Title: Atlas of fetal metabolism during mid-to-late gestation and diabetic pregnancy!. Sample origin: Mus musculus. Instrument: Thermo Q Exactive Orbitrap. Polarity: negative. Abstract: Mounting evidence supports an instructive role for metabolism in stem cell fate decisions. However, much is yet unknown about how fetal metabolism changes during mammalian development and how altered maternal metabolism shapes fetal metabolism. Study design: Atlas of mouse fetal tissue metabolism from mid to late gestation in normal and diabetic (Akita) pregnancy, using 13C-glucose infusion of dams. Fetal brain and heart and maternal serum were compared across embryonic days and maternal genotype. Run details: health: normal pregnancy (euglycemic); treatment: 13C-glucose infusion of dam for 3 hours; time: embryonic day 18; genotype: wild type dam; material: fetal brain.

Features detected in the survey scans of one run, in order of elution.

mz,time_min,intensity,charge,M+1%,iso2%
163.0590,7.54,5.7e4,-,-,-
265.0182,7.54,4.9e4,-,-,-
184.0590,7.54,4.8e4,-,-,-
471.1016,7.59,1.4e5,-,-,-
378.0697,7.59,1.3e5,-,-,-
321.1281,7.59,8.6e4,-,-,-
219.0683,7.59,5.6e4,-,-,-
221.0750,7.59,4.7e4,-,-,-
218.0651,7.64,2.0e5,-,-,-
382.5477,7.64,2.0e5,-,-,-
766.1023,7.64,1.2e5,-,-,-
481.0971,7.64,1.1e5,-,-,-
254.6960,7.64,8.4e4,-,-,-
153.5307,7.64,6.6e4,-,-,-
653.1345,7.64,5.9e4,-,-,-
220.0717,7.64,4.8e4,-,-,-
157.0485,7.64,4.1e4,-,-,-
272.0870,7.69,1.9e5,-,-,-
104.0605,7.69,1.8e5,-,-,-
264.1072,7.69,1.8e5,-,-,-
306.0888,7.69,1.7e5,-,-,-
146.0257,7.69,1.6e5,-,-,-
328.0561,7.69,1.5e5,-,-,-
339.0607,7.69,1.1e5,-,-,-
288.0644,7.69,9.6e4,-,-,-
393.0455,7.69,9.0e4,-,-,-
665.1701,7.69,6.8e4,-,-,-
135.5388,7.69,6.5e4,-,-,-
498.0998,7.69,5.6e4,-,-,-
271.0586,7.69,5.4e4,-,-,-
143.0440,7.69,5.3e4,-,-,-
276.1085,7.69,5.0e4,-,-,-
306.1133,7.69,4.6e4,-,-,-
295.0917,7.69,4.3e4,-,-,-
263.0075,7.69,4.1e4,-,-,-
173.9903,7.69,4.1e4,-,-,-
171.0755,7.69,3.9e4,-,-,-
353.0699,7.74,2.0e5,-,-,-
307.1125,7.74,2.0e5,-,-,-
323.0787,7.74,1.8e5,-,-,-
313.1263,7.74,1.7e5,-,-,-
324.0823,7.74,1.7e5,-,-,-
328.1257,7.74,1.5e5,-,-,-
147.0407,7.74,1.3e5,-,-,-
444.1687,7.74,1.2e5,-,-,-
358.0885,7.74,8.6e4,-,-,-
292.0780,7.74,8.2e4,-,-,-
76.5187,7.74,7.9e4,-,-,-
96.0072,7.74,5.7e4,-,-,-
380.0804,7.74,5.1e4,-,-,-
161.0547,7.74,3.9e4,-,-,-
93.0327,7.74,3.4e4,-,-,-
340.0766,7.79,1.6e5,-,-,-
165.0566,7.79,1.5e5,-,-,-
306.1283,7.79,1.5e5,-,-,-
99.0432,7.79,1.3e5,-,-,-
96.9566,7.79,1.2e5,-,-,-
225.0974,7.79,1.1e5,-,-,-
214.0795,7.79,8.3e4,-,-,-
148.0583,7.79,8.0e4,-,-,-
429.1010,7.79,8.0e4,-,-,-
117.0537,7.79,3.1e4,-,-,-
302.0527,7.79,3.1e4,-,-,-
102.0259,7.79,2.3e4,-,-,-
146.0651,7.83,1.9e5,-,-,-
361.0990,7.83,1.7e5,-,-,-
320.0600,7.83,1.3e5,-,-,-
105.0641,7.83,1.2e5,-,-,-
146.0360,7.83,1.2e5,-,-,-
96.9761,7.83,1.1e5,-,-,-
204.0495,7.83,9.4e4,-,-,-
182.9348,7.83,9.2e4,-,-,-
293.0974,7.83,8.5e4,-,-,-
146.0299,7.83,8.4e4,-,-,-
244.1024,7.83,7.9e4,-,-,-
146.0341,7.83,7.8e4,-,-,-
146.0681,7.83,7.0e4,-,-,-
704.1935,7.83,7.0e4,-,-,-
672.2037,7.83,6.6e4,-,-,-
170.0323,7.83,6.3e4,-,-,-
315.0784,7.83,6.0e4,-,-,-
161.0210,7.83,5.9e4,-,-,-
363.1057,7.83,5.9e4,-,-,-
819.2556,7.83,5.4e4,-,-,-
84.0436,7.83,5.1e4,-,-,-
349.1173,7.83,4.4e4,-,-,-
140.0097,7.83,4.3e4,-,-,-
107.0435,7.83,4.2e4,-,-,-
112.0381,7.83,4.0e4,-,-,-
149.0336,7.83,3.7e4,-,-,-
167.0330,7.83,3.7e4,-,-,-
128.0293,7.83,3.6e4,-,-,-
285.1203,7.83,3.0e4,-,-,-
128.0174,7.83,3.0e4,-,-,-
148.0756,7.83,2.9e4,-,-,-
228.0622,7.88,1.9e5,-,-,-
244.0150,7.88,1.8e5,-,-,-
96.9644,7.88,1.2e5,-,-,-
476.1614,7.88,9.5e4,-,-,-
544.1633,7.88,9.4e4,-,-,-
659.2264,7.88,8.9e4,-,-,-
96.9643,7.88,8.8e4,-,-,-
245.0547,7.88,8.7e4,-,-,-
661.2330,7.88,8.1e4,-,-,-
351.0914,7.88,7.2e4,-,-,-
695.2390,7.88,6.4e4,-,-,-
295.1032,7.88,5.3e4,-,-,-
294.1000,7.88,5.3e4,-,-,-
308.0607,7.88,3.9e4,-,-,-
138.9782,7.88,3.8e4,-,-,-
317.0856,7.88,3.6e4,-,-,-
215.0440,7.88,3.5e4,-,-,-
94.9898,7.88,2.3e4,-,-,-
154.0252,7.93,1.7e5,-,-,-
98.9720,7.93,1.4e5,-,-,-
226.0465,7.93,1.2e5,-,-,-
146.0521,7.93,1.1e5,-,-,-
294.0491,7.93,1.1e5,-,-,-
548.1870,7.93,9.7e4,-,-,-
250.0914,7.93,8.2e4,-,-,-
242.0778,7.93,7.3e4,-,-,-
169.0290,7.93,7.0e4,-,-,-
660.2293,7.93,6.5e4,-,-,-
180.9500,7.93,6.5e4,-,-,-
247.0916,7.93,6.2e4,-,-,-
512.1739,7.93,5.8e4,-,-,-
423.0269,7.93,5.3e4,-,-,-
266.0394,7.93,5.2e4,-,-,-
102.0649,7.93,5.1e4,-,-,-
389.0937,7.93,4.5e4,-,-,-
357.1311,7.93,4.3e4,-,-,-
174.0194,7.98,1.5e5,-,-,-
343.0884,7.98,1.2e5,-,-,-
146.0320,7.98,9.0e4,-,-,-
96.9589,7.98,6.3e4,-,-,-
148.0382,7.98,3.2e4,-,-,-
96.9818,7.98,3.2e4,-,-,-
72.0073,7.98,2.9e4,-,-,-
357.1521,8.03,1.0e5,-,-,-
132.0227,8.03,9.1e4,-,-,-
96.9715,8.03,8.7e4,-,-,-
132.0328,8.03,7.5e4,-,-,-
267.0703,8.03,7.3e4,-,-,-
96.9608,8.03,4.2e4,-,-,-
132.0179,8.03,3.7e4,-,-,-
392.0938,8.03,3.3e4,-,-,-
374.0832,8.03,3.2e4,-,-,-
185.1529,8.03,2.9e4,-,-,-
132.0112,8.09,1.3e5,-,-,-
71.0120,8.09,1.3e5,-,-,-
182.9885,8.09,8.9e4,-,-,-
382.0977,8.09,7.9e4,-,-,-
379.0859,8.09,4.4e4,-,-,-
96.9917,8.09,4.2e4,-,-,-
343.0735,8.09,4.1e4,-,-,-
673.2050,8.09,3.8e4,-,-,-
86.0229,8.09,1.8e4,-,-,-
532.1508,8.14,1.8e5,-,-,-
196.0205,8.14,1.7e5,-,-,-
174.0575,8.14,1.6e5,-,-,-
371.0682,8.14,1.5e5,-,-,-
178.0522,8.14,1.1e5,-,-,-
385.1259,8.14,5.5e4,-,-,-
664.1856,8.14,4.0e4,-,-,-
269.0876,8.14,3.7e4,-,-,-
142.0488,8.14,3.7e4,-,-,-
70.0281,8.14,3.4e4,-,-,-
130.0645,8.14,2.8e4,-,-,-
296.0803,8.14,2.7e4,-,-,-
131.0329,8.19,1.1e5,-,-,-
329.0580,8.19,1.1e5,-,-,-
529.1164,8.19,9.5e4,-,-,-
132.0233,8.19,9.2e4,-,-,-
132.0241,8.19,6.6e4,-,-,-
182.9535,8.19,6.6e4,-,-,-
397.1268,8.19,6.2e4,-,-,-
116.0446,8.19,6.0e4,-,-,-
236.0756,8.19,4.2e4,-,-,-
287.0478,8.19,4.2e4,-,-,-
343.1153,8.19,4.2e4,-,-,-
475.0934,8.19,3.9e4,-,-,-
326.1081,8.19,3.0e4,-,-,-
157.0596,8.19,2.6e4,-,-,-
155.1059,8.19,2.2e4,-,-,-
154.0102,8.24,9.9e4,-,-,-
368.0337,8.24,7.4e4,-,-,-
662.1434,8.24,7.3e4,-,-,-
620.1331,8.24,5.8e4,-,-,-
268.0842,8.24,5.0e4,-,-,-
190.9881,8.24,5.0e4,-,-,-
170.9792,8.24,4.7e4,-,-,-
283.0961,8.24,4.5e4,-,-,-
159.0278,8.24,3.0e4,-,-,-
357.0797,8.24,1.6e4,-,-,-
478.0866,8.29,9.2e4,-,-,-
274.1026,8.29,9.2e4,-,-,-
307.0521,8.29,8.1e4,-,-,-
354.0699,8.29,7.7e4,-,-,-
659.1093,8.29,7.2e4,-,-,-
341.1064,8.29,7.2e4,-,-,-
162.0387,8.29,6.7e4,-,-,-
549.0964,8.29,5.8e4,-,-,-
326.0235,8.29,3.9e4,-,-,-
296.0188,8.29,3.8e4,-,-,-
130.9967,8.29,3.5e4,-,-,-
143.0693,8.29,3.1e4,-,-,-
162.0210,8.29,2.9e4,-,-,-
498.0999,8.29,2.6e4,-,-,-
292.0653,8.29,2.2e4,-,-,-
229.0099,8.35,1.9e5,-,-,-
346.0283,8.35,1.8e5,-,-,-
192.9861,8.35,1.0e5,-,-,-
558.0597,8.35,9.5e4,-,-,-
427.0503,8.35,7.7e4,-,-,-
409.0402,8.35,7.5e4,-,-,-
171.0281,8.35,6.6e4,-,-,-
248.9818,8.35,5.7e4,-,-,-
194.0105,8.35,4.9e4,-,-,-
260.0215,8.35,4.3e4,-,-,-
247.0470,8.35,3.1e4,-,-,-
391.0300,8.35,2.4e4,-,-,-
261.0708,8.35,2.4e4,-,-,-
237.0896,8.35,2.3e4,-,-,-
218.0287,8.35,2.3e4,-,-,-
170.0802,8.35,2.2e4,-,-,-
229.0810,8.40,1.2e5,-,-,-
203.0654,8.40,8.0e4,-,-,-
498.0728,8.40,7.5e4,-,-,-
172.9559,8.40,5.9e4,-,-,-
498.0492,8.40,5.2e4,-,-,-
149.0320,8.40,3.9e4,-,-,-
337.0389,8.40,3.9e4,-,-,-
224.0215,8.40,3.9e4,-,-,-
425.0351,8.40,3.4e4,-,-,-
355.0493,8.40,3.3e4,-,-,-
390.9788,8.40,3.1e4,-,-,-
152.9786,8.40,2.6e4,-,-,-
393.0919,8.40,2.6e4,-,-,-
144.0044,8.40,2.2e4,-,-,-
131.0218,8.40,2.1e4,-,-,-
232.0085,8.45,8.5e4,-,-,-
150.9923,8.45,6.2e4,-,-,-
326.0362,8.45,5.2e4,-,-,-
362.0293,8.45,5.2e4,-,-,-
345.0081,8.45,5.2e4,-,-,-
147.0341,8.45,4.1e4,-,-,-
317.1079,8.45,3.2e4,-,-,-
327.0395,8.45,3.2e4,-,-,-
417.0493,8.45,3.0e4,-,-,-
129.0009,8.45,2.7e4,-,-,-
328.0434,8.45,2.5e4,-,-,-
399.0387,8.45,2.5e4,-,-,-
182.9951,8.45,2.5e4,-,-,-
294.9913,8.45,2.3e4,-,-,-
258.0366,8.50,1.9e5,-,-,-
379.0257,8.50,1.9e5,1,15,-
637.0536,8.50,1.8e5,-,-,-
171.0391,8.50,1.5e5,-,-,-
316.0319,8.50,1.5e5,-,-,-
628.0521,8.50,1.1e5,-,-,-
319.0411,8.50,7.2e4,-,-,-
750.0531,8.50,6.7e4,-,-,-
817.1049,8.50,6.6e4,-,-,-
531.0463,8.50,6.1e4,-,-,-
166.0124,8.50,6.0e4,-,-,-
598.0315,8.50,6.0e4,-,-,-
120.9788,8.50,5.4e4,-,-,-
280.0209,8.50,4.3e4,-,-,-
313.0018,8.50,4.1e4,-,-,-
305.5413,8.50,3.7e4,-,-,-
146.0260,8.50,3.3e4,-,-,-
211.0236,8.50,2.8e4,-,-,-
182.9733,8.50,2.7e4,-,-,-
213.0763,8.50,2.0e4,-,-,-
250.1429,8.50,1.7e4,-,-,-
246.9598,8.50,1.3e4,-,-,-
99.0069,8.55,1.7e5,-,-,-
361.0153,8.55,1.6e5,-,-,-
115.0485,8.55,1.5e5,-,-,-
448.0010,8.55,1.5e5,-,-,-
168.9888,8.55,1.4e5,-,-,-
853.0457,8.55,1.0e5,-,-,-
212.5054,8.55,8.9e4,-,-,-
117.0033,8.55,8.7e4,-,-,-
425.9234,8.55,8.0e4,-,-,-
150.0379,8.55,7.7e4,-,-,-
189.0496,8.55,7.2e4,-,-,-
589.0200,8.55,6.2e4,-,-,-
503.9958,8.55,6.0e4,-,-,-
74.0311,8.55,5.0e4,-,-,-
117.0129,8.55,4.9e4,-,-,-
606.0289,8.55,4.6e4,-,-,-
202.0701,8.55,4.5e4,-,-,-
339.0544,8.55,4.0e4,-,-,-
616.1452,8.55,4.0e4,-,-,-
191.9953,8.55,3.8e4,-,-,-
131.0241,8.55,3.6e4,-,-,-
400.0524,8.55,3.6e4,-,-,-
426.1227,8.55,3.4e4,-,-,-
117.0210,8.55,3.2e4,-,-,-
182.9457,8.55,3.1e4,-,-,-
94.9911,8.55,2.7e4,-,-,-
100.0102,8.55,2.6e4,-,-,-
357.0649,8.55,2.5e4,-,-,-
275.0428,8.55,2.5e4,-,-,-
236.1718,8.55,2.3e4,-,-,-
117.0230,8.55,2.2e4,-,-,-
156.0647,8.55,2.1e4,-,-,-
91.0293,8.55,1.8e4,-,-,-
464.0443,8.61,1.7e5,-,-,-
290.9657,8.61,1.5e5,-,-,-
351.0450,8.61,1.2e5,-,-,-
193.0260,8.61,1.2e5,-,-,-
447.9876,8.61,8.5e4,1,26,-
312.0236,8.61,5.7e4,-,-,-
492.0631,8.61,5.7e4,-,-,-
147.0098,8.61,4.8e4,-,-,-
888.1058,8.61,4.0e4,-,-,-
147.0231,8.61,3.9e4,-,-,-
106.5053,8.61,3.4e4,-,-,-
171.9987,8.61,2.8e4,-,-,-
128.0697,8.61,2.2e4,-,-,-
241.2154,8.61,2.2e4,-,-,-
192.0117,8.61,1.8e4,-,-,-
708.0551,8.66,1.7e5,1,19,-
849.0736,8.66,1.5e5,-,-,-
398.1274,8.66,1.1e5,-,-,-
323.0753,8.66,7.3e4,-,-,-
182.9706,8.66,6.8e4,-,-,-
871.0542,8.66,3.8e4,-,-,-
118.9966,8.66,2.7e4,-,-,-
182.8961,8.66,2.7e4,-,-,-
332.0367,8.66,2.5e4,-,-,-
156.1008,8.66,2.2e4,-,-,-
269.2467,8.66,1.5e4,-,-,-
141.0068,8.71,1.9e5,-,-,-
140.0211,8.71,1.6e5,-,-,-
140.0143,8.71,1.6e5,-,-,-
140.0024,8.71,1.5e5,-,-,-
139.9983,8.71,1.3e5,-,-,-
140.0170,8.71,1.2e5,-,-,-
140.0535,8.71,1.0e5,-,-,-
140.0007,8.71,9.2e4,-,-,-
260.0870,8.71,7.3e4,-,-,-
990.0922,8.71,7.2e4,-,-,-
447.0921,8.71,6.4e4,-,-,-
180.0023,8.71,6.4e4,-,-,-
281.0449,8.71,4.8e4,-,-,-
281.0418,8.71,4.4e4,-,-,-
467.0875,8.71,3.4e4,-,-,-
302.9980,8.71,3.1e4,-,-,-
492.1147,8.71,2.9e4,-,-,-
172.0231,8.71,2.9e4,-,-,-
539.1455,8.71,2.8e4,-,-,-
295.0791,8.71,2.7e4,-,-,-
589.0046,8.71,2.4e4,-,-,-
95.9595,8.71,2.3e4,-,-,-
265.0246,8.71,1.6e4,-,-,-
986.1201,8.76,1.6e5,-,-,-
351.0971,8.76,1.3e5,-,-,-
585.0479,8.76,1.0e5,-,-,-
340.9949,8.76,1.0e5,-,-,-
167.9952,8.76,7.7e4,-,-,-
726.0653,8.76,7.6e4,-,-,-
233.0760,8.76,7.3e4,-,-,-
223.9920,8.76,6.9e4,-,-,-
179.9897,8.76,5.1e4,-,-,-
195.9673,8.76,4.9e4,-,-,-
276.0817,8.76,4.8e4,-,-,-
78.9652,8.76,4.0e4,-,-,-
269.0890,8.76,3.1e4,-,-,-
282.0256,8.76,3.0e4,-,-,-
605.1113,8.76,2.0e4,-,-,-
219.0602,8.81,1.5e5,-,-,-
407.1041,8.81,1.4e5,-,-,-
362.0767,8.81,1.4e5,-,-,-
102.0258,8.81,1.0e5,-,-,-
217.9871,8.81,9.6e4,-,-,-
139.9870,8.81,8.3e4,-,-,-
488.0551,8.81,7.9e4,-,-,-
303.0925,8.81,7.6e4,-,-,-
148.0224,8.81,7.2e4,-,-,-
201.0497,8.81,5.2e4,-,-,-
103.0292,8.81,5.0e4,-,-,-
280.9800,8.81,3.7e4,-,-,-
160.0230,8.81,3.2e4,-,-,-
161.0070,8.81,2.9e4,-,-,-
184.0594,8.81,2.8e4,-,-,-
177.9655,8.81,1.5e4,-,-,-
219.9761,8.87,1.6e5,-,-,-
400.9868,8.87,1.3e5,-,-,-
246.0712,8.87,9.3e4,-,-,-
182.9370,8.87,7.9e4,-,-,-
182.9907,8.87,7.5e4,-,-,-
274.1390,8.87,4.9e4,-,-,-
231.0256,8.87,4.1e4,-,-,-
319.0344,8.92,1.6e5,-,-,-
259.9688,8.92,1.5e5,-,-,-
364.0625,8.92,1.4e5,-,-,-
476.9812,8.92,1.4e5,-,-,-
